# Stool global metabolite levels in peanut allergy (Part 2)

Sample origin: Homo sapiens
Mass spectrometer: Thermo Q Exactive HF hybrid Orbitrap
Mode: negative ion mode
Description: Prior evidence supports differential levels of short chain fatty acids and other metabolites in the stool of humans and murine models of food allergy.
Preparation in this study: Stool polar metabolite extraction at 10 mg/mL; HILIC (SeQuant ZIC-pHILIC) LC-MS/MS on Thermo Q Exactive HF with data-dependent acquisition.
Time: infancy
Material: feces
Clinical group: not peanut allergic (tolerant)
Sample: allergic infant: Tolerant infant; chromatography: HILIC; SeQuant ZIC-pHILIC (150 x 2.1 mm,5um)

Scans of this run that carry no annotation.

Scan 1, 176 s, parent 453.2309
453.232 : 1.00
96.959 : 0.75
79.956 : 0.06

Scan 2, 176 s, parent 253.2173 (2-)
253.218 : 1.00
237.149 : 0.01
199.070 : 0.01
177.128 : 0.01
107.884 : 0.01
96.959 : 0.05
79.956 : 0.03

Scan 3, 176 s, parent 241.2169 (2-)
253.217 : 0.01
241.216 : 1.00
229.018 : 0.01
225.149 : 0.01
181.159 : 0.01
165.127 : 0.01
149.061 : 0.01
141.128 : 0.05
133.644 : 0.01
96.959 : 0.02
79.956 : 0.08
74.023 : 0.01
59.013 : 0.14

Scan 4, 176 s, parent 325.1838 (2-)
325.185 : 1.00
307.194 : 0.02
197.028 : 0.03
183.012 : 0.38
119.049 : 0.07
96.959 : 0.04
79.956 : 0.06

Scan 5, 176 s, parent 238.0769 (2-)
379.195 : 0.06
238.078 : 1.00
96.959 : 0.56
79.956 : 0.03

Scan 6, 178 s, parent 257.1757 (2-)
257.176 : 0.15
225.113 : 0.06
181.123 : 0.03
145.050 : 0.05
127.039 : 0.06
125.096 : 0.04
83.049 : 1.00
81.034 : 0.21
79.956 : 0.05

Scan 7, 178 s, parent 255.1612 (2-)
255.233 : 1.00
255.138 : 0.02

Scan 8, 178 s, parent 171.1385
171.139 : 1.00
171.101 : 0.02

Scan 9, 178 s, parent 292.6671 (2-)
292.668 : 1.00
283.663 : 0.02
255.151 : 0.01
236.106 : 0.01
178.018 : 0.02
124.007 : 0.03
106.980 : 0.03
96.959 : 0.04
80.964 : 0.02
79.956 : 0.34
59.013 : 0.01

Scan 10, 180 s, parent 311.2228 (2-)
311.222 : 1.00
293.212 : 0.28
293.177 : 0.03
275.202 : 0.01
267.197 : 0.06
223.170 : 0.02
211.134 : 0.06
201.113 : 0.02
197.028 : 0.03
183.012 : 0.49
171.102 : 0.08
139.112 : 0.04
119.049 : 0.10
96.959 : 0.33
79.956 : 0.10

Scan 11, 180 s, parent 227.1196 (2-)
357.275 : 0.02
355.267 : 0.02
313.149 : 0.02
227.118 : 1.00
98.963 : 0.02
98.954 : 0.10
96.959 : 0.22
79.956 : 0.02

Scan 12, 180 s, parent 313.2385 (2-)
313.239 : 1.00
304.665 : 0.01
295.228 : 0.07
277.218 : 0.01
239.239 : 0.01
201.113 : 0.04
199.134 : 0.02
195.139 : 0.01
185.007 : 0.01
183.139 : 0.03
171.103 : 0.02
129.091 : 0.02
99.080 : 0.01
98.955 : 0.01
96.959 : 0.03
79.956 : 0.03

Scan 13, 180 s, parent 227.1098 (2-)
357.276 : 0.11
355.264 : 0.07
211.133 : 0.08
98.963 : 0.09
98.955 : 0.44
96.959 : 1.00
79.956 : 0.08

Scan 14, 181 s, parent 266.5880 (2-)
453.217 : 0.05
290.143 : 0.19
124.007 : 0.05
106.980 : 0.07
96.959 : 0.39
95.951 : 0.09
80.964 : 0.06
79.956 : 1.00

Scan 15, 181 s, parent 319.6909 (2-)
319.691 : 1.00
310.687 : 0.02
263.647 : 0.02
178.017 : 0.02
124.006 : 0.02
106.980 : 0.02
96.959 : 0.01
80.964 : 0.01
79.956 : 0.16

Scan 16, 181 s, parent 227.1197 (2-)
357.276 : 0.02
355.265 : 0.02
313.147 : 0.01
227.118 : 1.00
98.963 : 0.01
98.955 : 0.09
96.959 : 0.20
79.956 : 0.02

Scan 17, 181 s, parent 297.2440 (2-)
297.244 : 1.00
279.233 : 0.01
185.118 : 0.03
183.012 : 0.09
119.050 : 0.01
96.959 : 0.14
79.956 : 0.04

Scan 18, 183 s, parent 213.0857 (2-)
346.215 : 0.30
243.033 : 0.03
213.086 : 0.84
183.139 : 0.08
163.076 : 0.23
96.959 : 0.05
95.951 : 0.04
79.956 : 1.00
59.013 : 0.04

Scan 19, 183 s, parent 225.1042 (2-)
225.104 : 1.00
96.959 : 0.31
79.956 : 0.03

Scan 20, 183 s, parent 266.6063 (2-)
453.217 : 0.01
290.143 : 0.05
266.609 : 1.00
124.007 : 0.01
106.980 : 0.02
96.959 : 0.15
95.951 : 0.03
80.964 : 0.02
79.956 : 0.29
74.023 : 0.01

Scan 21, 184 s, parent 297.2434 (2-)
300.328 : 0.01
297.244 : 1.00
185.118 : 0.04
183.012 : 0.08
119.049 : 0.01
96.959 : 0.20
79.956 : 0.05

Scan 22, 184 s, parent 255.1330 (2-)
255.133 : 1.00
96.959 : 0.25

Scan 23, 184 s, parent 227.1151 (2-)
357.276 : 0.02
355.265 : 0.01
313.150 : 0.01
227.118 : 1.00
220.138 : 0.01
211.135 : 0.01
98.963 : 0.01
98.955 : 0.07
96.959 : 0.18
79.956 : 0.02

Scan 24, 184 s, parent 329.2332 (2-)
329.234 : 1.00
311.223 : 0.03
293.213 : 0.01
229.144 : 0.02
211.135 : 0.02
201.113 : 0.02
199.134 : 0.01
171.102 : 0.04
139.112 : 0.01
99.080 : 0.01
98.954 : 0.01
96.959 : 0.02
79.956 : 0.04
59.013 : 0.01

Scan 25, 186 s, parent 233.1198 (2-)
370.247 : 0.02
369.243 : 0.22
233.122 : 1.00
215.155 : 0.02
120.081 : 0.04
96.959 : 0.67
79.956 : 0.07

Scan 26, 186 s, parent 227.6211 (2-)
358.279 : 0.02
356.269 : 0.01
300.378 : 0.01
227.621 : 1.00
220.641 : 0.01
211.635 : 0.02
155.920 : 0.01
133.677 : 0.01
98.963 : 0.01
98.954 : 0.08
96.959 : 0.18
86.365 : 0.01
83.982 : 0.01
83.898 : 0.01
83.892 : 0.01
80.211 : 0.01
79.956 : 0.02
77.944 : 0.01

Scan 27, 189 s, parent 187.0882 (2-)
293.213 : 0.05
223.134 : 0.08
187.088 : 0.08
182.131 : 0.04
132.996 : 0.06
80.964 : 0.13
79.956 : 1.00
78.958 : 0.04
63.961 : 0.29
59.013 : 0.03

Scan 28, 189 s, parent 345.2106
345.211 : 1.00
327.200 : 0.02
293.214 : 0.02
245.121 : 0.01
227.110 : 0.02
201.095 : 0.02
197.119 : 0.02
173.100 : 0.01
171.102 : 0.05
155.089 : 0.02
129.073 : 0.01
96.959 : 0.01
79.956 : 0.02
74.990 : 0.02
73.011 : 0.02
59.013 : 0.01

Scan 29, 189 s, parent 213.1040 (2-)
219.069 : 0.05
213.104 : 0.33
183.138 : 0.07
163.076 : 0.17
137.095 : 0.03
96.959 : 0.37
95.951 : 0.33
79.956 : 1.00

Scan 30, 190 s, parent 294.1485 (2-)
464.217 : 0.03
420.232 : 0.19
376.239 : 0.13
294.147 : 1.00
289.156 : 0.44
287.141 : 0.52
257.166 : 0.35
255.151 : 0.81
245.165 : 0.07
243.150 : 0.03
241.134 : 0.03
215.118 : 0.03
124.076 : 0.49
120.081 : 0.19
96.959 : 0.08
95.036 : 0.03
79.956 : 0.15
59.013 : 0.05

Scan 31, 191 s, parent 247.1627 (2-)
300.372 : 0.01
247.163 : 1.00
238.158 : 0.02
211.133 : 0.01
197.118 : 0.01
115.039 : 0.01
98.955 : 0.01
96.959 : 0.08
95.951 : 0.01
82.988 : 0.01
79.956 : 0.02
79.344 : 0.01
71.013 : 0.01
59.013 : 0.02

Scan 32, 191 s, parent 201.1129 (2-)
201.113 : 0.17
125.096 : 1.00
97.065 : 0.04

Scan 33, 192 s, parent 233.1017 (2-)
369.244 : 0.40
233.103 : 0.75
120.081 : 0.05
96.959 : 1.00
79.956 : 0.06

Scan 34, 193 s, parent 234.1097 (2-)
409.206 : 0.01
371.259 : 0.02
369.245 : 0.01
327.127 : 0.01
234.110 : 1.00
164.071 : 0.03
147.044 : 0.01
98.955 : 0.02
96.959 : 0.22
79.956 : 0.04
59.013 : 0.01

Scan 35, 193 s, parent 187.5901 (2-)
294.216 : 0.05
224.137 : 0.07
187.591 : 0.07
183.135 : 0.04
132.995 : 0.04
108.053 : 0.09
81.952 : 0.11
80.964 : 0.16
80.955 : 0.04
79.956 : 1.00
78.958 : 0.08
65.957 : 0.04
63.961 : 0.27

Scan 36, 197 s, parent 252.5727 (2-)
425.189 : 0.07
262.112 : 0.27
252.573 : 1.00
106.980 : 0.04
80.964 : 0.05
79.956 : 0.75

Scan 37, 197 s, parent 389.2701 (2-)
389.270 : 1.00
79.956 : 0.01

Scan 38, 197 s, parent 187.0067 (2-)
187.007 : 1.00
111.081 : 0.09
107.049 : 0.88
80.964 : 0.12
79.956 : 0.73
63.961 : 0.13

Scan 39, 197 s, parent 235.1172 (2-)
373.271 : 0.01
371.261 : 0.01
329.144 : 0.02
300.331 : 0.01
235.117 : 1.00
220.147 : 0.03
165.074 : 0.01
98.963 : 0.01
98.955 : 0.05
96.959 : 0.14
95.951 : 0.01
79.956 : 0.06

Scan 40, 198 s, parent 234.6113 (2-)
372.263 : 0.05
234.611 : 1.00
98.955 : 0.02
96.959 : 0.30
79.956 : 0.03

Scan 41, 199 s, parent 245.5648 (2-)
411.173 : 0.03
395.190 : 0.01
262.112 : 0.17
245.565 : 1.00
229.017 : 0.06
165.978 : 0.07
149.060 : 0.05
106.980 : 0.03
96.959 : 0.17
80.964 : 0.04
79.956 : 0.44

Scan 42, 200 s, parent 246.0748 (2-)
395.190 : 0.06
246.075 : 1.00
165.979 : 0.03
96.959 : 0.52
79.956 : 0.08

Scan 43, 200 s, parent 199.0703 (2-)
163.076 : 0.14
93.034 : 1.00
79.956 : 0.57

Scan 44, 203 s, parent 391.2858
391.286 : 1.00

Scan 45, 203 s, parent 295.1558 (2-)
466.235 : 0.13
422.246 : 0.15
378.256 : 0.08
295.156 : 1.00
289.156 : 0.55
287.141 : 0.06
257.166 : 0.73
253.171 : 0.10
245.166 : 0.12
213.103 : 0.05
166.087 : 0.06
164.071 : 0.05
124.076 : 0.99
123.068 : 0.06
120.081 : 0.27
109.052 : 0.05
95.037 : 0.11
94.065 : 0.05

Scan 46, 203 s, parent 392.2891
392.290 : 1.00

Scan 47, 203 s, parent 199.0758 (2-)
199.075 : 0.84
163.076 : 0.27
155.107 : 0.04
93.034 : 0.68
79.956 : 1.00

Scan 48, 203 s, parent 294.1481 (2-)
294.148 : 0.78
289.156 : 0.17
287.141 : 0.27
257.166 : 0.18
255.151 : 0.39
253.171 : 0.23
245.166 : 0.05
243.150 : 0.21
241.134 : 0.08
232.614 : 0.19
138.055 : 0.06
124.076 : 1.00
123.068 : 0.38
122.060 : 0.09
120.081 : 0.41
97.016 : 0.06
95.037 : 0.09
94.065 : 0.05

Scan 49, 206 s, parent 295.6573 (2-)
467.239 : 0.10
423.249 : 0.13
379.258 : 0.06
295.658 : 1.00
290.159 : 0.25
289.156 : 0.29
258.170 : 0.35
257.166 : 0.38
254.175 : 0.05
253.170 : 0.04
246.170 : 0.05
245.166 : 0.07
125.079 : 0.19
124.076 : 0.69
121.085 : 0.06
120.081 : 0.21
97.016 : 0.04
95.037 : 0.09

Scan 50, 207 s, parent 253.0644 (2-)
409.169 : 0.01
263.115 : 0.01
253.065 : 1.00
245.085 : 0.01
96.959 : 0.25
95.951 : 0.01
80.964 : 0.06
79.956 : 0.19

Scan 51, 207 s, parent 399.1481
399.149 : 1.00
319.192 : 0.02
243.033 : 0.02
163.076 : 0.06
150.068 : 0.02
80.964 : 0.03
79.956 : 0.45

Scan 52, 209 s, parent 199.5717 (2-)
319.188 : 0.35
318.184 : 0.06
199.572 : 0.48
164.079 : 0.15
163.076 : 0.18
94.037 : 0.05
93.034 : 0.06
81.952 : 0.09
80.956 : 0.04
79.956 : 1.00

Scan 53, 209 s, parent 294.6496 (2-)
466.234 : 0.15
421.233 : 0.20
377.244 : 0.30
376.240 : 0.12
342.155 : 0.18
341.151 : 0.14
294.650 : 0.52
289.156 : 0.39
287.141 : 0.11
257.166 : 0.44
256.155 : 0.12
255.151 : 0.14
253.172 : 0.12
233.116 : 0.11
125.079 : 0.13
124.076 : 1.00
123.068 : 0.22
120.081 : 0.32

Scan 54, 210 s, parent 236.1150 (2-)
373.274 : 0.01
331.142 : 0.01
236.118 : 1.00
98.963 : 0.02
98.955 : 0.09
96.959 : 0.08
81.952 : 0.01
79.956 : 0.01

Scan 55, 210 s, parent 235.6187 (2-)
374.279 : 0.01
330.147 : 0.01
329.142 : 0.01
235.619 : 1.00
98.955 : 0.01
96.959 : 0.17
95.951 : 0.01
79.956 : 0.01

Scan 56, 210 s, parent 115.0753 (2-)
115.076 : 1.00
68.995 : 0.02

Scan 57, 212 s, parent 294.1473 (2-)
465.229 : 0.09
464.218 : 0.09
420.230 : 0.35
376.240 : 0.55
341.151 : 0.43
294.147 : 0.81
289.156 : 0.16
287.140 : 0.23
257.166 : 0.16
255.151 : 0.34
253.171 : 0.17
243.150 : 0.17
232.613 : 0.18
124.076 : 1.00
123.068 : 0.38
120.081 : 0.37
96.959 : 0.10
95.037 : 0.09

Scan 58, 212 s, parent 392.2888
392.290 : 1.00
79.956 : 0.01

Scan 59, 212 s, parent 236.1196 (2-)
331.143 : 0.01
236.118 : 1.00
98.963 : 0.01
98.955 : 0.08
96.959 : 0.08
81.952 : 0.01
79.956 : 0.01

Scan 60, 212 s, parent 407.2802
407.281 : 1.00
69.034 : 0.01

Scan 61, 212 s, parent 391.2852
391.286 : 1.00
79.956 : 0.01

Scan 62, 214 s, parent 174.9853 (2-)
112.985 : 1.00
68.995 : 0.62

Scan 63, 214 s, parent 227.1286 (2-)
227.129 : 1.00
209.118 : 0.07
183.139 : 0.44
112.985 : 0.68
98.000 : 0.06
68.995 : 0.39

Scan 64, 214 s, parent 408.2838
408.285 : 1.00
69.034 : 0.01

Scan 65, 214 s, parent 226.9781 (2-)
209.118 : 0.05
183.139 : 0.31
112.985 : 1.00
98.000 : 0.03
68.995 : 0.55

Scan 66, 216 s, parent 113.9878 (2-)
113.988 : 0.12
69.998 : 0.98
68.995 : 1.00

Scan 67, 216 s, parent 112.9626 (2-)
68.995 : 1.00

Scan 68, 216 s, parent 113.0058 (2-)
68.995 : 1.00

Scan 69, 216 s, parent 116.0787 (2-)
133.961 : 0.01
131.628 : 0.01
116.079 : 1.00
111.151 : 0.01
102.531 : 0.01
100.630 : 0.01
96.227 : 0.02
95.724 : 0.02
83.181 : 0.01
77.947 : 0.01
76.101 : 0.01
72.884 : 0.01
70.698 : 0.01
52.289 : 0.01

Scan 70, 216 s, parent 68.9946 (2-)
68.995 : 1.00

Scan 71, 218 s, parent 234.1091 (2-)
234.110 : 1.00
96.959 : 0.29
79.956 : 0.02

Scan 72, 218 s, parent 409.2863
409.288 : 1.00
96.959 : 0.02
79.956 : 0.01

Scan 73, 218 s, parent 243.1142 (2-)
389.269 : 0.01
345.138 : 0.01
243.115 : 1.00
225.113 : 0.02
178.987 : 0.02
96.959 : 0.19
84.044 : 0.01
79.956 : 0.03

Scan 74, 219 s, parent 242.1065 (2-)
242.108 : 1.00
152.985 : 0.01
96.959 : 0.33
79.956 : 0.02
